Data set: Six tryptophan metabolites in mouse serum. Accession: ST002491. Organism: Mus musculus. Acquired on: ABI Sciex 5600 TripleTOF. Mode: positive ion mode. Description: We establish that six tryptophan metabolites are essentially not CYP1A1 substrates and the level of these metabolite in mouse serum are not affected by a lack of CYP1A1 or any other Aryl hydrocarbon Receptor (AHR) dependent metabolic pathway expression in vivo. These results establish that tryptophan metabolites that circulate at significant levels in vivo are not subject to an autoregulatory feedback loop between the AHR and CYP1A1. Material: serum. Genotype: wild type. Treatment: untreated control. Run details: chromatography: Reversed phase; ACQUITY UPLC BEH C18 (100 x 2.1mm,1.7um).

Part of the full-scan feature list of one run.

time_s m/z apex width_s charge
86 657.1274 3.2e3 7 -
86 668.0762 3.0e3 7 -
86 343.1636 2.9e3 12 -
86 702.0526 2.8e3 7 -
86 301.1523 2.5e3 19 -
86 538.1297 2.4e3 10 -
86 755.0954 2.3e3 7 -
86 578.1232 2.2e3 7 -
88 333.0871 1.6e4 7 -
88 382.0202 2.7e3 7 -
93 233.9827 4.0e3 12 -
98 335.9788 6.1e3 17 -
98 153.0408 4.1e3 10 -
100 307.0851 9.4e4 10 2
100 308.0858 1.8e4 10 -
100 635.1439 1.4e4 10 1
100 484.1196 9.0e3 7 1
100 308.5856 3.2e3 14 -
100 667.0809 2.9e3 10 -
102 613.1625 6.4e4 7 1
102 182.0818 6.3e4 10 1
102 165.0549 2.7e4 10 1
102 136.0756 2.1e4 10 1
102 202.1809 6.2e3 7 -
102 123.0438 5.7e3 10 -
102 290.1363 5.6e3 10 -
102 267.0602 5.5e3 10 -
102 147.0440 4.7e3 10 -
102 666.0749 3.7e3 7 -
102 171.1495 3.5e3 10 -
102 119.0489 2.9e3 10 -
102 229.1554 2.6e3 14 1
102 312.1152 2.4e3 10 -
105 333.0877 1.4e4 10 1
105 248.1501 7.8e3 14 1
105 267.1350 3.7e3 24 -
107 271.1415 1.2e4 12 1
107 290.9809 3.9e3 12 1
109 408.0007 1.4e4 12 1
109 101.0230 4.8e3 14 -
